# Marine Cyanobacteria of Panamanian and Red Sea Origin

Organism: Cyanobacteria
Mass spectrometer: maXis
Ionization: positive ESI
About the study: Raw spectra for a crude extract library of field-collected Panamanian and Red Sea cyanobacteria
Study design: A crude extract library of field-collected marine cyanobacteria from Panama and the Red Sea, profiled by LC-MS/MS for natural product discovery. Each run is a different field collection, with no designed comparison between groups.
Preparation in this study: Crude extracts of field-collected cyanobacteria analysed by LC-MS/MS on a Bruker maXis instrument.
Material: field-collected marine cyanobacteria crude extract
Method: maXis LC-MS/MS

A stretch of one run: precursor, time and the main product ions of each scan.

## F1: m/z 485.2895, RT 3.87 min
483.2603(30.5) 470.2837(22.9) 466.3101(100.0) 449.3101(30.5) 448.3104(31.8) 431.3004(22.0) 430.2912(28.4) 425.2636(31.8) 412.2842(51.7) 337.2475(72.9)
334.0316(27.5) 319.2438(41.9) 304.1912(18.2) 293.1350(23.7) 289.1428(28.8) 261.1143(22.9) 228.1459(33.1) 227.1421(34.7) 214.0739(24.2) 193.0831(19.5)

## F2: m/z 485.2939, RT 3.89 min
483.2460(40.6) 476.2908(24.5) 470.2810(48.2) 467.3248(34.8) 466.3192(100.0) 452.2832(34.8) 448.3014(58.9) 431.2943(35.3) 430.2941(40.6) 413.2859(33.0)
412.2798(52.2) 373.0953(26.3) 337.2507(34.4) 317.1226(23.2) 316.1895(25.9) 239.1730(23.7) 233.0595(27.2) 224.1323(27.7) 181.0554(28.1) 156.0652(25.9)
144.0831(27.2) 141.0247(29.5)

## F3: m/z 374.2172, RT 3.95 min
374.2153(100.0) 358.2271(5.7) 354.4160(6.1) 342.1923(7.2) 334.6609(6.4) 329.1841(5.3) 324.1742(6.3) 282.1406(6.4) 230.1075(6.1) 220.0803(11.1)
218.1001(5.6) 216.0789(6.8) 209.1212(7.7) 194.1017(5.6) 194.0629(6.0) 172.1678(5.7) 164.0564(5.1) 155.0855(7.7) 152.0522(12.8) 145.1028(6.0)
131.0897(8.4) 75.8968(5.7)

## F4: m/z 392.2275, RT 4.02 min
392.2242(100.0) 390.2082(7.0) 377.2332(9.1) 376.2297(33.3) 375.2126(4.3) 374.2146(5.2) 360.2098(4.4) 358.2196(7.4) 342.1984(5.6) 322.8623(4.2)
279.1371(4.7) 228.1069(4.2) 224.1161(4.5) 199.1539(4.3) 161.0971(5.4) 149.0241(6.5) 140.0581(5.4) 137.0407(7.2) 119.0866(6.8) 111.0409(6.9)
105.0667(5.8) 97.0120(7.4)

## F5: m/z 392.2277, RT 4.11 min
392.2227(100.0) 390.2168(10.2) 376.2277(7.4) 375.2206(6.5) 374.2123(25.8) 361.6788(6.9) 361.2175(7.3) 360.1985(7.5) 358.2210(9.1) 333.1598(7.0)
294.0944(6.5) 242.0961(7.5) 193.1196(7.4) 186.0950(7.3) 183.0842(7.0) 161.0950(11.2) 152.0523(13.5) 151.0582(11.2) 149.0258(7.2) 137.0956(6.7)
133.0684(6.5) 95.0516(6.4)

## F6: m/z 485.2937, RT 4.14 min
485.2912(59.4) 483.2553(15.7) 470.2817(20.0) 467.3174(25.5) 466.3168(100.0) 449.3060(26.2) 448.3006(59.4) 430.2959(50.3) 414.2840(44.4) 413.2815(45.8)
412.2842(89.5) 338.2568(21.0) 337.2513(53.0) 319.2416(28.4) 289.1372(21.5) 241.1942(16.9) 225.1619(20.0) 213.1626(18.1) 199.1454(18.4) 197.1324(21.0)
171.1292(15.5) 119.0891(16.7)

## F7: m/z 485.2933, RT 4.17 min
485.2912(55.6) 470.2865(24.8) 467.3176(23.5) 466.3159(100.0) 449.3061(13.8) 448.3059(38.6) 431.3006(18.5) 430.2954(77.9) 414.2831(10.6) 413.2791(36.5)
412.2845(86.8) 338.2529(13.8) 337.2532(60.6) 319.2423(32.3) 309.2575(11.7) 227.1770(10.3) 227.1439(25.6) 214.1676(11.9) 213.1621(13.1) 209.1303(10.3)
199.1427(12.6) 158.0816(11.5)

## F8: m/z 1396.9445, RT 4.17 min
1396.9250(9.7) 934.6318(3.6) 933.6300(21.5) 932.6249(45.9) 931.6232(86.7) 468.3220(7.3) 467.3184(38.4) 466.3155(100.0) 450.3106(4.1) 449.3086(17.5)
448.3054(58.1) 432.3000(5.3) 431.2979(15.8) 430.2944(81.2) 414.2889(4.5) 413.2867(8.6) 412.2850(33.9) 337.2527(7.7)

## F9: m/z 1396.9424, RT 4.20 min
1396.9286(4.6) 934.6246(6.4) 933.6389(29.9) 932.6290(43.0) 931.6232(54.8) 489.3029(4.2) 488.2897(6.5) 468.3155(11.5) 467.3183(37.0) 466.3147(100.0)
450.3084(7.7) 449.3040(21.7) 448.3041(59.1) 431.2982(18.6) 430.2919(52.3) 413.2848(8.3) 412.2868(23.8) 337.2504(5.6) 333.3195(7.8) 308.0627(6.1)

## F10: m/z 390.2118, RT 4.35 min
390.2093(100.0) 374.3138(6.0) 374.2094(13.8) 372.2388(6.3) 359.2224(7.3) 358.2193(23.2) 358.1947(5.4) 326.1974(4.7) 311.0647(4.6) 203.0995(6.9)
203.0751(4.9) 178.0641(6.1) 155.0828(5.9) 152.0528(6.2) 149.0255(9.4) 147.0809(6.7) 147.0270(7.3) 130.0791(7.9) 129.0666(6.7) 117.0704(5.1)
99.0252(4.8) 97.0077(8.8)

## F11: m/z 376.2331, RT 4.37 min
376.2293(33.4) 374.2180(13.7) 361.2184(8.2) 360.2354(18.9) 359.2211(32.3) 358.2185(100.0) 344.2052(8.4) 326.1935(6.5) 293.1672(6.2) 274.1616(9.2)
245.1192(5.6) 202.0663(6.0) 181.0901(6.6) 174.1434(5.0) 152.0490(7.2) 131.0854(9.6) 129.0689(10.2) 119.0855(9.0) 117.0691(11.1) 105.0682(9.5)
94.0672(6.8) 78.9609(4.8)

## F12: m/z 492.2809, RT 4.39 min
492.2779(100.0) 416.0935(3.7) 348.2189(4.1) 347.2202(18.0) 346.2191(43.4) 330.2076(4.1) 328.2075(17.5) 323.1515(3.8) 260.1479(3.7) 182.0898(4.1)
181.0920(6.7) 171.1210(3.6) 168.0777(4.3) 167.0728(5.7) 162.0293(3.5) 159.1135(4.0) 147.1198(5.8) 145.1017(4.9) 139.0470(4.2) 133.1020(5.7)
121.0977(5.8) 97.0279(3.5)

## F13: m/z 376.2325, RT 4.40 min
376.2277(19.9) 374.2449(12.7) 374.2138(12.8) 361.2298(5.3) 360.2238(9.9) 359.2213(41.3) 358.2198(100.0) 357.1719(4.3) 326.1904(7.4) 304.0751(4.4)
274.1665(11.5) 221.1273(4.5) 177.0930(4.3) 166.0695(5.0) 155.0898(9.5) 152.0555(6.3) 140.0556(6.6) 129.0744(4.5) 121.0959(4.4) 103.0525(7.6)
95.0840(7.0) 70.9904(4.7)

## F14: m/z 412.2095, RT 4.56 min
412.2066(20.2) 410.1961(5.1) 378.2292(5.1) 377.2345(25.3) 376.2295(100.0) 359.2188(11.6) 358.2191(24.5) 344.2039(7.5) 297.1822(6.4) 238.9069(4.8)
205.0913(4.9) 189.0969(4.8) 181.0888(6.7) 163.0598(5.5) 157.1004(5.2) 152.0529(10.0) 143.0887(6.6) 140.0545(13.5) 135.0856(5.1) 131.0839(5.9)
119.0839(5.1) 91.0531(8.7)

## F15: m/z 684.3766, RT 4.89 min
684.3716(100.0) 681.4485(9.7) 505.1333(6.9) 438.2046(4.7) 414.2031(5.8) 397.1789(7.6) 387.2024(12.4) 375.8816(6.8) 363.2007(7.4) 356.1852(5.6)
355.1880(6.6) 355.1611(9.8) 335.1969(9.9) 333.1928(5.5) 329.1316(6.9) 320.1581(7.0) 316.1624(25.3) 285.1120(5.5) 201.0809(7.2) 177.1376(6.8)

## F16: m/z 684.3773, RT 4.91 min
684.3724(100.0) 682.3029(4.9) 666.3527(3.6) 512.2488(3.8) 505.8261(4.3) 469.0683(2.8) 450.7079(4.8) 437.1945(3.1) 409.1978(8.0) 398.1865(3.4)
397.1878(5.0) 389.3369(4.2) 387.1982(2.8) 363.2049(3.9) 360.2652(4.3) 335.1808(4.6) 320.1580(3.0) 316.1617(7.1) 307.0822(4.7) 297.1464(3.5)
294.1516(2.8) 212.1037(4.2)

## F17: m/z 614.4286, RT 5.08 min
614.4261(100.0) 612.9133(3.4) 412.2243(5.1) 382.1112(5.0) 365.2500(5.8) 349.2206(5.0) 343.2367(3.4) 336.1873(3.9) 335.1814(14.7) 333.2019(3.9)
301.0922(3.2) 272.1670(4.2) 250.1927(4.8)

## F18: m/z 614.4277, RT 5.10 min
614.4252(100.0) 612.4437(3.4) 556.8773(3.1) 527.3641(2.1) 463.2283(3.2) 456.3210(2.5) 445.0766(3.0) 365.2554(6.2) 336.1822(4.1) 335.1857(13.5)
324.2036(3.4) 314.3426(3.1) 305.2043(2.1) 288.1256(3.3) 223.1033(3.3) 208.1349(3.0)

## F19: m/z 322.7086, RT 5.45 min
322.7068(100.0) 321.1472(6.2) 280.1588(5.6) 265.1640(8.5) 259.1329(8.6) 259.0689(8.2) 238.0286(7.8) 237.1121(7.9) 222.1851(5.5) 201.1097(8.1)
196.1304(8.9) 171.0786(8.2) 105.0702(6.4)

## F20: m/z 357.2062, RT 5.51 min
355.1888(58.2) 355.1213(39.1) 328.2078(100.0) 301.2081(40.0) 297.2818(52.7) 247.1498(34.5) 211.1483(52.7) 181.0890(43.6) 161.1244(52.7) 153.0578(48.2)
152.0491(72.7) 148.1143(64.6) 143.0848(38.2) 141.0743(67.3) 119.0832(40.9) 117.0685(36.4) 91.0535(43.6)

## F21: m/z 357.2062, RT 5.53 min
357.2039(54.9) 355.1851(53.5) 341.2027(28.2) 340.2028(46.5) 328.2069(100.0) 270.1552(55.6) 253.1459(43.7) 166.0690(40.8) 155.1127(45.1) 148.1126(58.4)
140.0498(88.0) 133.1003(42.3) 119.0834(48.6) 115.0396(41.6) 109.1028(42.3) 106.0654(26.8) 91.0520(40.8)

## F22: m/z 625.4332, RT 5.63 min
625.4330(48.9) 608.1484(43.8) 543.1416(43.1) 498.3932(41.6) 385.2439(28.5) 379.2744(62.8) 367.2295(43.1) 363.6595(44.5) 330.6958(43.1) 330.1716(42.3)
327.1790(44.5) 324.7032(30.7) 323.2097(64.3) 322.7101(100.0) 311.1490(32.8) 250.1810(32.1)

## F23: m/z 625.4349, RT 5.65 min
623.4173(34.3) 623.3254(22.1) 607.4422(33.7) 551.2660(25.0) 379.2688(40.7) 342.2157(36.0) 332.2029(26.2) 331.2004(28.5) 330.7015(30.8) 323.7136(26.7)
323.2107(72.7) 322.7102(100.0) 321.6938(26.2) 189.0385(35.5)

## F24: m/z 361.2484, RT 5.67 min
359.2180(33.0) 353.1610(44.7) 336.1493(24.3) 335.1517(59.2) 328.2072(25.2) 317.1504(46.6) 315.2105(29.6) 301.1718(24.3) 250.1782(100.0) 249.1726(45.6)
248.1637(72.8) 221.1706(57.3) 220.1696(42.7) 166.0676(69.9) 154.8452(29.1) 154.0814(28.2) 152.0528(39.3) 135.0786(41.3) 134.0988(25.7) 131.0814(28.6)
97.0095(31.1) 67.9062(27.7)

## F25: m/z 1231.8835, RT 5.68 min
630.4406(6.8) 629.4434(28.1) 628.4391(78.7) 627.4257(33.1) 626.4249(100.0)

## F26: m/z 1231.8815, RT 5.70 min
630.4414(7.5) 629.4450(28.9) 628.4399(100.0) 627.4247(36.6) 627.2590(3.1) 626.9164(3.0) 626.4257(82.5) 437.1944(4.3)

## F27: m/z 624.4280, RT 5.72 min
624.4207(85.5) 601.3109(36.5) 417.6568(37.1) 379.2724(30.8) 357.1465(36.5) 323.7095(37.1) 323.2230(35.8) 322.7010(100.0) 267.1234(35.8) 242.0495(46.5)
181.0981(37.7) 155.1051(36.5)

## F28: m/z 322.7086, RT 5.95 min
322.7081(100.0) 321.1324(7.1) 309.1388(8.4) 282.1682(8.7) 280.1625(5.3) 277.2257(8.4) 275.1698(7.2) 272.2415(9.1) 244.1459(8.7) 227.1198(7.6)
226.1317(8.1) 226.0929(7.3) 216.1186(8.1) 208.1273(7.2) 206.1124(7.3) 197.0796(7.2) 196.1376(10.3) 190.1094(7.2) 187.0757(5.8) 178.1132(7.7)
161.1799(7.7)

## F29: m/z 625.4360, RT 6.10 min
625.4279(49.2) 379.2654(5.0) 348.2257(3.1) 324.7055(6.2) 323.7075(15.2) 323.2091(49.6) 322.7078(100.0) 272.1630(3.2) 250.1779(3.2)

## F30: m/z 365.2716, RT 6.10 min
365.2687(9.7) 363.2628(77.0) 363.2386(71.9) 362.2340(31.4) 331.2062(4.5) 323.1947(4.6) 322.7053(10.4) 263.1458(4.8) 251.1847(13.6) 250.1799(100.0)
222.1867(14.4) 211.1220(4.5) 195.8475(4.7) 189.1344(4.6) 168.0651(4.1) 155.0523(9.0) 153.0576(4.3) 146.0257(4.5) 144.0921(4.8) 142.0485(3.9)
141.0520(5.1) 106.0747(4.1)

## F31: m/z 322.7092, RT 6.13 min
322.7069(100.0) 319.1663(3.8) 302.1848(3.3) 301.1519(3.0) 296.1627(3.1) 294.1990(2.8) 290.1345(3.1) 288.1763(3.0) 282.1730(2.3) 280.1620(5.1)
266.1632(3.1) 265.1568(10.1) 248.1444(2.1) 227.1204(6.0) 222.1360(2.1) 212.1030(3.0) 211.1133(2.5) 209.1212(2.1) 203.1224(2.2) 196.1318(4.9)
164.0777(3.4) 154.0864(2.8)

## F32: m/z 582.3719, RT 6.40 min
582.3696(100.0) 379.1857(26.7) 348.8999(28.1) 318.1446(27.6) 160.8215(27.6)

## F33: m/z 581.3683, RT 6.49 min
581.3643(100.0) 578.4187(6.4) 443.4083(7.3) 375.2062(4.9) 332.1730(9.2) 310.1465(7.6) 139.0055(7.1)

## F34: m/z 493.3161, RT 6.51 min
493.3105(100.0) 433.0325(4.4) 326.8445(6.6) 319.8174(6.7) 259.1168(6.7) 124.9989(7.3) 103.0404(6.7)

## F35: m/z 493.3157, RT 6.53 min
493.3123(100.0) 456.2308(5.5) 421.6906(5.7) 381.1783(4.6) 329.0271(5.8) 244.1116(6.3) 186.0898(3.9) 162.0901(7.4) 127.0349(3.8)

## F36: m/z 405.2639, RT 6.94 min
405.2608(100.0) 403.2558(3.3) 382.1618(2.5) 359.1927(2.8) 349.2013(3.8) 341.2288(1.9) 333.1717(2.8) 329.1908(2.0) 293.1379(3.1) 252.9944(10.4)
189.0241(2.2) 181.0435(3.9) 171.0614(3.7) 153.0455(3.9) 142.0630(2.2) 140.0522(4.7) 122.9769(2.2) 117.0686(1.7)

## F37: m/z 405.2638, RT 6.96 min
405.2601(100.0) 403.2488(6.9) 374.2122(4.2) 373.0961(9.7) 349.2059(5.4) 327.9243(5.3) 319.1849(5.4) 293.1317(4.7) 252.9962(33.0) 217.0123(4.0)
203.2103(5.2) 189.0253(8.9) 181.0401(7.8) 155.0643(3.7) 153.0462(15.5) 148.9896(3.8) 147.0789(5.5) 145.0630(6.4) 140.0497(8.6) 119.0902(5.7)

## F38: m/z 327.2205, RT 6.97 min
297.1947(4.2) 296.1921(4.8) 295.1925(12.6) 268.1651(4.2) 267.1600(33.9) 250.1539(11.9) 249.1487(100.0) 221.1533(7.8) 214.1341(4.4) 213.1293(6.4)
203.1432(6.8) 185.1330(6.8) 177.1616(3.8) 177.0928(4.1) 151.0758(6.3) 145.0971(5.9) 138.0638(5.2) 137.0603(66.7) 135.0790(5.3) 125.0604(4.9)
111.0407(4.0) 107.0834(4.8)

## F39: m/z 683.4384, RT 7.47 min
683.4325(100.0) 644.2990(5.3) 644.2170(4.3) 603.1516(6.4) 597.1939(4.3) 590.0844(6.9) 588.8241(6.7) 556.1946(6.8) 554.1899(7.3) 521.1851(5.7)
385.2007(9.2) 375.2512(4.8) 343.1564(5.7) 317.2148(4.3) 273.0822(6.4) 271.1199(5.9) 116.0723(6.6)

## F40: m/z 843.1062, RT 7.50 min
840.5240(5.5) 786.4285(5.6) 480.3041(6.8) 438.0339(6.6) 437.0474(7.8) 436.0457(9.7) 435.0408(43.4) 434.0476(17.3) 433.2860(7.1) 433.0460(100.0)
432.0485(24.1) 431.0496(78.2) 399.0613(19.9) 398.0796(4.4) 397.0686(31.1) 396.0780(12.2) 395.0737(37.8) 323.0817(5.2) 322.0823(5.0) 286.1020(5.8)
285.1017(30.7) 140.0488(9.8)

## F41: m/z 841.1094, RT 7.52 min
437.0388(3.4) 436.0461(5.7) 435.0445(20.2) 434.0470(19.6) 433.0460(81.8) 432.0522(22.3) 431.0486(100.0) 399.0660(4.7) 397.0681(23.5) 396.0704(7.8)
395.0712(41.5) 287.1049(3.1) 286.1066(4.2) 285.1024(13.2) 263.1241(6.7)

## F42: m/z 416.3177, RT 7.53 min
414.0641(100.0) 413.0628(25.2) 398.3002(9.3) 258.9859(56.3) 257.9921(49.2) 256.9891(88.6) 254.9913(10.1) 193.0159(11.1) 191.0193(11.2) 183.0376(18.9)
156.0457(12.3) 155.0437(36.9) 154.0473(13.9) 153.0455(15.8) 145.0640(11.1) 141.0546(15.9) 140.0522(14.6) 126.9704(11.9) 124.9728(10.5) 117.0705(11.5)
117.0249(9.8) 115.0542(9.4)

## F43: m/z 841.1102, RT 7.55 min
436.0445(6.7) 435.0411(29.2) 434.0479(16.6) 433.0453(100.0) 432.0519(19.4) 431.0484(97.0) 399.0626(3.4) 398.0724(8.1) 397.0688(24.4) 396.0735(6.9)
395.0706(39.3) 286.1096(5.6) 285.1027(26.9) 263.1201(9.1)

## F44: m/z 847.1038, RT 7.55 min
807.9961(6.1) 437.0411(20.0) 436.0451(26.3) 435.0419(91.7) 434.0475(31.6) 433.0449(100.0) 432.0503(12.7) 431.0494(11.3) 413.0651(6.0) 400.0566(8.2)
399.0628(11.5) 398.0679(18.1) 397.0679(29.8) 395.0712(20.3) 321.0781(6.4) 287.1000(8.0) 286.1063(7.6) 285.1024(21.2) 263.1187(9.8) 254.9878(6.3)
219.1063(4.8) 140.0510(6.3)

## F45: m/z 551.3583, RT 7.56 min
551.3530(100.0) 549.3411(1.7) 530.9609(2.7) 521.2545(2.3) 467.2539(3.2) 425.2093(3.9) 394.2030(2.5) 287.1474(2.4) 273.0763(1.8) 232.1073(2.6)
200.0979(1.8) 199.0930(2.3) 184.1049(2.0) 170.1046(2.5) 156.0719(2.7) 155.0716(2.4) 142.0602(4.1) 115.1079(2.6)

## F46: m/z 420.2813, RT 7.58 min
420.2826(100.0) 416.4876(17.6) 403.2435(13.2) 387.2488(26.0) 359.1794(17.6) 356.1949(12.3) 343.0149(17.1) 293.1352(23.2) 181.1010(16.8) 171.0599(12.0)
165.1062(13.7)

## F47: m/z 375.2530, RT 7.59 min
375.2503(100.0) 373.2289(4.7) 363.7775(7.9) 356.1950(8.6) 333.1003(8.7) 307.1507(11.2) 289.1496(12.2) 272.1547(5.2) 233.1083(10.8) 229.1264(7.0)
146.0378(6.9) 105.0704(5.5)

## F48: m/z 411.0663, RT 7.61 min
411.0644(48.6) 409.0647(49.5) 256.9905(28.3) 255.9921(18.8) 254.9916(83.7) 254.0009(17.0) 252.9950(83.9) 191.0185(45.0) 189.0246(34.8) 183.0406(20.8)
181.0409(40.0) 155.0434(28.7) 154.0526(18.9) 153.0460(100.0) 148.9907(13.3) 145.0648(27.8) 140.0528(50.3) 125.0151(13.5) 124.9728(43.9) 122.9753(31.8)
117.0690(41.0) 115.0557(12.2)

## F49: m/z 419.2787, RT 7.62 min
419.2767(100.0) 399.3197(2.5) 398.3023(2.8) 387.2477(8.3) 383.2123(2.6) 377.2098(2.6) 361.2079(2.9) 307.1515(4.3) 259.1353(3.5) 245.0918(4.4)
171.0624(3.0) 164.1047(3.5) 162.0890(2.8)

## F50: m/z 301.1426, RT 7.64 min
301.1405(100.0) 259.1204(5.5) 258.2453(3.8) 257.1863(3.8) 212.2296(8.5) 191.1035(5.4) 159.1157(5.6) 149.0984(3.5) 149.0697(5.3) 145.1046(4.4)
131.0906(10.5) 119.0850(5.4) 117.0683(5.5)

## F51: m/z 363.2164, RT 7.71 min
363.2143(100.0) 361.2401(8.7) 360.2279(3.3) 326.6975(4.6) 307.1515(3.7) 271.2050(3.0) 253.0765(4.9) 237.0847(4.9) 117.0708(4.9)

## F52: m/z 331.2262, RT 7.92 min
331.2225(100.0) 329.2512(6.3) 329.1593(4.8) 307.1611(8.8) 289.1461(3.9) 283.1499(4.7) 241.2752(6.6) 213.1323(5.9) 211.1076(5.6) 169.0983(5.9)
143.0870(4.4) 131.0857(3.8) 117.0731(5.0) 91.0557(8.1)

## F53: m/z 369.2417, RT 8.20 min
369.2402(100.0) 367.2302(12.1) 324.3210(12.7) 320.1130(7.1) 302.2816(7.0) 281.1202(7.6) 280.1939(7.1) 279.1031(8.2) 227.1290(5.2) 210.1118(7.6)
182.1104(9.6) 179.0350(5.4) 171.1217(7.1) 159.1212(7.8) 159.1011(7.1) 157.1000(6.3) 151.1113(8.8) 137.0567(5.5)

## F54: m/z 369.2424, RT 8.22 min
369.2393(100.0) 350.3392(6.6) 324.3239(21.3) 268.2621(4.4) 216.0806(6.8) 182.1202(6.7)

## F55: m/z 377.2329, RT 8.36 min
377.2308(100.0) 375.2529(7.8) 331.2058(3.1) 309.1679(6.6) 248.0991(4.3) 163.1555(4.4) 148.1144(4.8) 147.0428(3.1) 133.0448(5.5) 131.0850(4.0)

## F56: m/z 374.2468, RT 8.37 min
327.1808(27.0) 323.2299(24.6) 281.1570(34.1) 277.1775(100.0) 272.1458(23.4) 264.9667(34.1) 239.0148(35.3) 234.1662(35.3) 178.0732(30.0) 137.0594(46.1)
105.0682(31.2)

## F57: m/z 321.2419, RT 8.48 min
321.2385(100.0) 319.2691(6.4) 319.2206(4.8) 309.1820(5.5) 197.1314(6.3) 161.1306(6.0) 133.1057(8.7) 132.0906(6.8)

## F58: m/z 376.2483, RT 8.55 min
376.2459(100.0) 374.2477(12.3) 332.1806(7.1) 316.2207(5.0) 311.2020(7.0) 309.1699(20.0) 295.6930(6.6) 291.1666(9.2) 275.2039(5.3) 223.1436(5.3)
203.0924(5.8) 157.0981(8.9) 152.0467(6.4) 147.1189(5.1) 143.0847(5.5) 142.0754(8.6) 141.0681(9.4) 122.0545(5.5) 105.0678(4.6)

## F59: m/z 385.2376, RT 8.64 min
385.2319(100.0) 368.2302(15.4) 367.2247(39.3) 340.1936(13.1) 339.1962(20.4) 299.1958(33.3) 299.1620(42.5) 298.1901(99.6) 259.1581(20.9) 259.1294(44.3)
258.1591(34.9) 257.1498(61.0) 221.1048(14.5) 220.1013(21.1) 219.0980(28.1) 218.1253(56.5) 217.1184(30.7) 213.1196(13.2) 179.0661(12.9) 178.0937(13.8)
177.0865(19.1) 176.1083(23.7)

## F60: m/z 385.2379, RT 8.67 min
385.2340(84.8) 367.2227(18.1) 340.2001(13.7) 339.1913(27.9) 316.1987(11.2) 313.1779(9.7) 299.1957(14.8) 299.1654(21.9) 298.1896(82.3) 275.1618(12.4)
259.1281(29.3) 258.1519(23.9) 257.1504(100.0) 247.1351(9.8) 222.1257(9.2) 219.0979(34.7) 218.1260(25.0) 213.1216(12.4) 194.1167(18.6) 178.0942(17.8)
177.0866(13.7) 131.0830(13.0)
